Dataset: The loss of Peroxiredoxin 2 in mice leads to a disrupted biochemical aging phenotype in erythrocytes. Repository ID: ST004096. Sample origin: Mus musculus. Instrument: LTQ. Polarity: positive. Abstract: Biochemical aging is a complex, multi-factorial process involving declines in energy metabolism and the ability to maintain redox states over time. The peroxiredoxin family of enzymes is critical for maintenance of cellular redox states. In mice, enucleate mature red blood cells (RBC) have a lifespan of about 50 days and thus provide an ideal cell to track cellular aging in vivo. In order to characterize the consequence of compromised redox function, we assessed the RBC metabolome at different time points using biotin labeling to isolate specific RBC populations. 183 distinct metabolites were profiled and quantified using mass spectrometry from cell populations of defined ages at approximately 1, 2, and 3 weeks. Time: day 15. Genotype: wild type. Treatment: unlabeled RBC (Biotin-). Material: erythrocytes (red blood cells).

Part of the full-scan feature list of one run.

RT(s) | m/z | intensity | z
99 | 187.1 | 4.0e4 | -
99 | 313.0 | 1.1e4 | -
100 | 352.0 | 9.3e3 | -
101 | 244.1 | 7.1e3 | -
102 | 394.4 | 3.7e4 | -
102 | 191.1 | 3.9e4 | -
102 | 134.2 | 1.9e4 | -
102 | 351.1 | 1.2e4 | -
102 | 141.2 | 1.3e4 | -
102 | 461.2 | 9.6e3 | -
103 | 147.2 | 5.0e4 | -
103 | 412.0 | 1.0e4 | -
103 | 240.1 | 1.8e4 | -
103 | 410.2 | 7.8e3 | -
104 | 121.1 | 4.2e4 | -
104 | 230.1 | 8.2e3 | -
104 | 383.4 | 7.9e3 | -
104 | 411.4 | 1.4e4 | -
105 | 148.2 | 2.4e4 | -
105 | 491.1 | 1.1e4 | 1
105 | 367.2 | 7.1e3 | 1
105 | 209.2 | 1.8e4 | -
105 | 156.2 | 9.1e3 | -
105 | 193.1 | 8.6e3 | -
107 | 411.9 | 8.0e3 | -
107 | 191.1 | 5.1e4 | -
108 | 411.1 | 1.2e4 | -
108 | 417.3 | 6.4e3 | -
109 | 160.1 | 1.0e4 | -
109 | 218.1 | 1.6e4 | -
109 | 434.1 | 9.2e3 | -
109 | 185.1 | 6.1e4 | -
110 | 186.1 | 4.0e4 | -
110 | 302.2 | 3.0e4 | 1
110 | 243.2 | 1.2e4 | -
111 | 233.2 | 2.6e4 | -
111 | 305.0 | 1.6e4 | -
111 | 446.0 | 1.0e4 | 1
111 | 318.7 | 9.2e3 | -
111 | 338.5 | 7.4e3 | -
111 | 424.1 | 6.4e3 | 1
111 | 394.5 | 4.0e4 | -
111 | 280.0 | 3.2e4 | -
111 | 308.0 | 2.3e4 | -
111 | 485.8 | 2.2e4 | -
111 | 368.3 | 2.1e4 | -
111 | 275.0 | 2.0e4 | -
111 | 322.1 | 1.8e4 | -
111 | 330.3 | 1.3e4 | -
111 | 538.8 | 1.2e4 | -
111 | 303.9 | 1.2e4 | -
111 | 401.5 | 1.1e4 | -
111 | 613.2 | 1.1e4 | -
111 | 379.9 | 9.9e3 | -
111 | 441.2 | 9.5e3 | -
111 | 284.1 | 9.2e3 | -
111 | 370.0 | 8.6e3 | -
111 | 343.7 | 8.4e3 | -
111 | 614.4 | 8.3e3 | -
111 | 342.4 | 7.1e3 | -
111 | 563.9 | 6.9e3 | -
111 | 610.0 | 6.6e3 | -
111 | 468.7 | 6.3e3 | -
111 | 331.1 | 1.4e4 | -
111 | 452.0 | 1.0e4 | -
111 | 307.1 | 9.1e3 | -
111 | 444.9 | 8.7e3 | -
111 | 332.0 | 7.5e3 | -
111 | 274.0 | 7.4e3 | -
111 | 319.0 | 6.5e3 | -
111 | 440.0 | 6.4e3 | -
111 | 294.1 | 6.2e3 | -
112 | 336.1 | 1.4e4 | -
112 | 211.2 | 2.0e4 | -
112 | 329.4 | 1.2e4 | -
112 | 419.3 | 9.0e3 | -
113 | 475.1 | 1.2e4 | 1
113 | 225.1 | 1.7e4 | -
114 | 186.1 | 3.9e4 | -
114 | 100.1 | 6.1e4 | -
114 | 101.2 | 1.4e4 | -
114 | 380.1 | 1.1e4 | -
114 | 267.1 | 7.5e3 | -
114 | 217.1 | 5.1e4 | -
114 | 469.0 | 8.0e3 | 1
114 | 241.1 | 7.1e3 | -
115 | 475.1 | 6.9e3 | -
115 | 252.1 | 6.4e3 | -
116 | 262.0 | 6.2e3 | -
116 | 260.0 | 8.2e3 | -
117 | 160.1 | 1.5e4 | -
117 | 193.2 | 1.2e4 | -
117 | 436.1 | 4.3e4 | 1
118 | 201.0 | 2.1e4 | -
118 | 336.9 | 8.1e3 | -
118 | 245.1 | 2.0e4 | -
118 | 240.1 | 1.7e4 | -
118 | 246.0 | 1.3e4 | -
118 | 342.2 | 6.1e3 | -
119 | 209.2 | 2.6e4 | -
119 | 184.1 | 1.8e4 | -
119 | 329.2 | 1.0e4 | -
120 | 121.1 | 4.0e4 | -
120 | 237.1 | 6.8e3 | -
121 | 115.2 | 1.8e4 | -
121 | 422.1 | 6.6e3 | -
121 | 316.2 | 2.2e4 | 1
121 | 276.2 | 1.7e4 | 1
121 | 286.2 | 6.2e3 | -
121 | 354.2 | 1.2e4 | -
121 | 527.1 | 1.1e4 | -
122 | 409.2 | 1.4e4 | -
122 | 411.1 | 1.4e4 | -
122 | 412.0 | 1.0e4 | -
122 | 410.2 | 7.6e3 | -
122 | 408.5 | 7.0e3 | -
122 | 242.1 | 3.6e4 | -
122 | 410.6 | 9.9e3 | -
122 | 319.0 | 6.7e3 | -
123 | 113.2 | 8.2e3 | -
123 | 445.1 | 2.5e4 | 1
123 | 162.1 | 1.4e4 | -
123 | 384.2 | 8.2e3 | -
123 | 336.5 | 7.8e3 | -
124 | 205.1 | 5.0e4 | -
124 | 329.8 | 1.9e4 | -
124 | 225.1 | 1.6e4 | -
125 | 313.0 | 1.3e4 | -
126 | 229.1 | 1.6e4 | -
126 | 412.7 | 6.1e3 | -
127 | 392.1 | 1.1e4 | 1
128 | 279.9 | 3.1e4 | 1
128 | 402.3 | 7.8e3 | -
128 | 533.0 | 6.8e3 | -
128 | 289.1 | 6.7e3 | -
128 | 134.2 | 1.3e4 | -
128 | 208.1 | 1.1e4 | -
128 | 284.1 | 8.6e3 | -
128 | 283.1 | 8.1e3 | -
129 | 411.0 | 1.7e4 | -
129 | 216.2 | 1.6e4 | -
130 | 129.1 | 5.3e4 | -
130 | 146.1 | 2.5e4 | -
130 | 409.9 | 6.6e3 | -
131 | 412.0 | 8.3e3 | -
131 | 300.3 | 2.0e4 | -
131 | 417.3 | 1.1e4 | -
131 | 258.1 | 6.4e3 | -
132 | 411.6 | 2.0e4 | -
132 | 329.1 | 1.1e4 | -
132 | 232.1 | 2.3e4 | -
132 | 296.1 | 7.9e3 | -
132 | 294.1 | 7.2e3 | -
133 | 155.1 | 2.2e4 | -
133 | 269.7 | 1.9e4 | -
133 | 318.1 | 1.4e4 | -
133 | 339.2 | 1.2e4 | -
133 | 343.8 | 1.2e4 | -
133 | 345.0 | 1.0e4 | -
133 | 340.5 | 1.0e4 | -
133 | 327.0 | 9.2e3 | -
133 | 390.0 | 9.0e3 | -
133 | 309.0 | 8.2e3 | -
133 | 310.0 | 6.2e3 | -
133 | 515.5 | 6.1e3 | -
133 | 603.9 | 3.4e4 | -
133 | 441.2 | 1.2e4 | 1
133 | 316.0 | 1.2e4 | -
133 | 339.6 | 6.5e3 | -
133 | 315.2 | 1.2e4 | -
133 | 312.3 | 9.3e3 | -
133 | 521.0 | 7.6e3 | -
133 | 341.3 | 7.3e3 | -
134 | 427.3 | 6.2e3 | -
135 | 117.1 | 1.2e4 | -
135 | 357.1 | 6.6e3 | -
136 | 445.0 | 2.1e4 | 1
136 | 239.1 | 1.9e4 | -
136 | 261.1 | 8.7e3 | -
136 | 275.1 | 3.9e4 | 1
136 | 253.1 | 1.4e4 | -
136 | 254.1 | 6.1e3 | -
136 | 284.1 | 2.4e4 | -
136 | 289.1 | 1.4e4 | -
137 | 164.1 | 3.4e4 | -
137 | 244.0 | 2.0e4 | -
137 | 408.7 | 7.8e3 | -
138 | 245.1 | 2.0e4 | -
139 | 336.7 | 8.8e3 | -
140 | 165.0 | 2.4e4 | -
140 | 300.2 | 2.1e4 | -
140 | 246.1 | 1.9e4 | -
140 | 176.1 | 1.6e4 | -
140 | 247.1 | 8.3e3 | -
140 | 250.1 | 7.4e3 | -
140 | 599.4 | 6.2e3 | -
141 | 411.3 | 2.3e4 | -
141 | 224.0 | 2.0e4 | -
142 | 394.4 | 5.9e4 | -
143 | 259.9 | 1.2e4 | -
143 | 333.2 | 8.5e3 | -
143 | 328.2 | 6.9e3 | -
144 | 445.1 | 4.3e4 | 1
144 | 295.2 | 6.2e3 | -
145 | 533.1 | 1.2e4 | 1
146 | 429.0 | 6.8e3 | 1
146 | 121.1 | 3.7e4 | -
147 | 445.1 | 4.2e4 | 1
147 | 473.1 | 1.2e4 | 1
147 | 278.3 | 1.1e4 | -
147 | 468.0 | 3.5e4 | 1
148 | 325.3 | 1.8e4 | -
148 | 416.3 | 1.7e4 | -
148 | 343.1 | 6.2e3 | -
149 | 383.4 | 9.7e3 | -
149 | 300.1 | 4.5e4 | 1
149 | 261.1 | 1.2e4 | -
149 | 144.2 | 1.1e4 | -
149 | 507.7 | 8.2e3 | 1
150 | 188.1 | 3.0e4 | -
150 | 193.2 | 1.3e4 | -
150 | 113.2 | 9.7e3 | -
150 | 305.1 | 7.0e3 | -
150 | 319.2 | 2.2e4 | -
150 | 297.1 | 1.1e4 | -
150 | 370.3 | 6.1e3 | -
151 | 328.1 | 2.7e4 | -
151 | 177.0 | 1.6e4 | -
151 | 333.2 | 7.7e3 | -
151 | 265.1 | 6.2e3 | -
151 | 236.1 | 9.1e3 | -
151 | 442.1 | 8.5e3 | 1
152 | 363.1 | 1.2e4 | -
152 | 237.2 | 8.4e3 | -
152 | 233.3 | 1.5e4 | -
152 | 474.0 | 7.9e3 | -
152 | 296.0 | 6.9e3 | -
153 | 234.0 | 4.7e4 | -
153 | 279.0 | 3.4e4 | -
153 | 134.2 | 1.5e4 | -
153 | 190.1 | 2.3e4 | -
153 | 441.7 | 6.1e3 | -
154 | 412.7 | 7.8e3 | -
154 | 284.1 | 2.9e4 | -
154 | 228.1 | 2.0e4 | -
154 | 249.1 | 7.3e3 | -
154 | 227.2 | 3.7e4 | -
154 | 179.1 | 2.2e4 | -
154 | 219.1 | 1.9e4 | -
154 | 162.1 | 1.5e4 | -
154 | 189.1 | 1.4e4 | -
154 | 258.1 | 1.4e4 | -
154 | 274.0 | 9.0e3 | -
154 | 275.1 | 7.1e3 | -
154 | 407.5 | 6.6e3 | -
155 | 394.4 | 5.9e4 | -
155 | 411.8 | 2.2e4 | -
155 | 251.1 | 1.4e4 | -
155 | 214.1 | 1.2e4 | -
155 | 417.3 | 1.9e4 | -
155 | 337.1 | 8.1e3 | -
156 | 261.2 | 5.6e4 | 1
156 | 192.1 | 3.6e4 | -
156 | 358.9 | 2.1e4 | -
156 | 221.1 | 1.6e4 | -
156 | 229.1 | 1.5e4 | -
156 | 360.0 | 1.2e4 | -
156 | 410.4 | 1.2e4 | -
156 | 194.1 | 2.4e4 | -
156 | 299.9 | 1.6e4 | -
156 | 584.1 | 7.4e3 | -
157 | 285.1 | 1.4e4 | -
157 | 336.5 | 1.1e4 | -
157 | 331.0 | 1.0e4 | -
157 | 327.1 | 9.3e3 | -
157 | 402.4 | 7.5e3 | -
157 | 318.8 | 4.4e4 | 1
157 | 453.3 | 3.1e4 | -
157 | 300.9 | 2.5e4 | -
157 | 313.0 | 2.2e4 | -
157 | 432.4 | 1.7e4 | -
157 | 406.1 | 1.7e4 | -
157 | 383.3 | 1.5e4 | -
157 | 363.2 | 1.1e4 | -
157 | 420.1 | 1.1e4 | -
157 | 438.5 | 1.0e4 | -
157 | 326.4 | 9.5e3 | -
157 | 355.3 | 9.2e3 | -
157 | 428.7 | 8.4e3 | -
157 | 335.1 | 7.7e3 | -
157 | 339.1 | 7.4e3 | -
157 | 293.2 | 7.2e3 | -
157 | 319.8 | 6.7e3 | -
157 | 415.1 | 6.2e3 | -
157 | 622.9 | 5.6e4 | 1
157 | 591.0 | 5.5e4 | 1
157 | 244.1 | 4.4e4 | -
157 | 574.2 | 4.4e4 | 1
157 | 223.1 | 4.4e4 | -
157 | 614.6 | 4.0e4 | -
157 | 422.0 | 3.7e4 | -
157 | 458.1 | 3.6e4 | 1
157 | 774.8 | 3.3e4 | -
157 | 431.1 | 2.7e4 | -
157 | 608.9 | 2.5e4 | 1
157 | 605.0 | 2.3e4 | -
157 | 456.2 | 2.2e4 | -
157 | 216.2 | 2.0e4 | -
157 | 616.7 | 1.9e4 | -
157 | 611.0 | 1.8e4 | -
157 | 573.2 | 1.8e4 | -
157 | 213.1 | 1.8e4 | -
157 | 438.2 | 1.8e4 | 1
157 | 596.8 | 1.7e4 | 1
157 | 618.9 | 1.5e4 | -
157 | 628.1 | 1.5e4 | -
157 | 407.9 | 1.4e4 | -
157 | 454.7 | 1.1e4 | -
157 | 435.2 | 1.1e4 | 1
157 | 399.2 | 1.1e4 | -
157 | 604.0 | 9.6e3 | -
157 | 467.6 | 9.6e3 | -
157 | 620.9 | 8.4e3 | -
157 | 427.2 | 8.1e3 | -
157 | 353.6 | 7.5e3 | -
157 | 400.7 | 7.3e3 | -
158 | 245.0 | 5.3e4 | -
158 | 206.2 | 3.9e4 | -
158 | 423.1 | 2.3e4 | 1
158 | 433.1 | 2.1e4 | -
158 | 407.1 | 2.0e4 | -
158 | 413.1 | 1.7e4 | -
158 | 774.3 | 1.6e4 | -
158 | 243.2 | 1.4e4 | -
158 | 594.0 | 1.2e4 | -
158 | 451.3 | 1.1e4 | -
158 | 425.1 | 9.2e3 | -
158 | 603.0 | 9.1e3 | -
158 | 416.6 | 9.1e3 | -
158 | 590.0 | 7.7e3 | -
158 | 600.1 | 6.4e3 | -
158 | 315.9 | 3.1e4 | 1
158 | 301.9 | 2.7e4 | -
158 | 600.8 | 1.8e4 | -
158 | 286.2 | 1.3e4 | -
158 | 230.1 | 1.2e4 | -
158 | 311.1 | 1.1e4 | -
158 | 298.1 | 8.5e3 | -
158 | 336.1 | 8.0e3 | -
158 | 451.9 | 7.4e3 | -
158 | 467.0 | 7.4e3 | -
158 | 381.3 | 6.0e3 | -
159 | 411.9 | 1.9e4 | -
159 | 315.0 | 1.6e4 | -
159 | 250.1 | 1.3e4 | -
159 | 287.0 | 1.1e4 | -
159 | 312.3 | 9.5e3 | -
159 | 140.2 | 8.9e3 | -
159 | 411.3 | 3.1e4 | -
159 | 164.1 | 2.8e4 | -
159 | 192.1 | 1.3e4 | -
159 | 281.1 | 8.8e3 | -
159 | 303.2 | 8.5e3 | -
160 | 268.1 | 1.8e4 | -
160 | 144.2 | 9.0e3 | -
160 | 273.1 | 7.9e3 | -
160 | 441.7 | 6.0e3 | -
161 | 233.2 | 1.3e4 | -
161 | 329.0 | 1.1e4 | -
161 | 410.0 | 9.5e3 | -
161 | 295.1 | 9.4e3 | -
161 | 408.9 | 7.5e3 | -
161 | 197.0 | 3.0e4 | -
162 | 258.0 | 2.1e4 | -
162 | 363.2 | 1.5e4 | 1
162 | 165.1 | 2.3e4 | -
162 | 357.3 | 2.0e4 | -
162 | 172.3 | 2.0e4 | -
162 | 121.1 | 2.7e4 | -
162 | 372.2 | 2.3e4 | 1
162 | 219.1 | 1.4e4 | -
162 | 251.1 | 1.4e4 | -
162 | 220.1 | 1.3e4 | -
162 | 228.1 | 9.4e3 | -
162 | 298.4 | 6.8e3 | -
162 | 377.1 | 6.5e3 | -
162 | 393.3 | 6.0e3 | -
163 | 394.5 | 5.2e4 | -
163 | 209.1 | 3.3e4 | -
163 | 163.1 | 2.6e4 | -
163 | 156.1 | 2.3e4 | -
163 | 158.2 | 1.6e4 | -
163 | 240.1 | 8.8e3 | -
164 | 224.0 | 2.6e4 | -
164 | 308.1 | 1.5e4 | -
164 | 386.5 | 1.4e4 | -
164 | 247.1 | 1.2e4 | -
164 | 321.0 | 6.3e3 | -
164 | 652.9 | 2.0e4 | -
164 | 235.1 | 2.0e4 | -
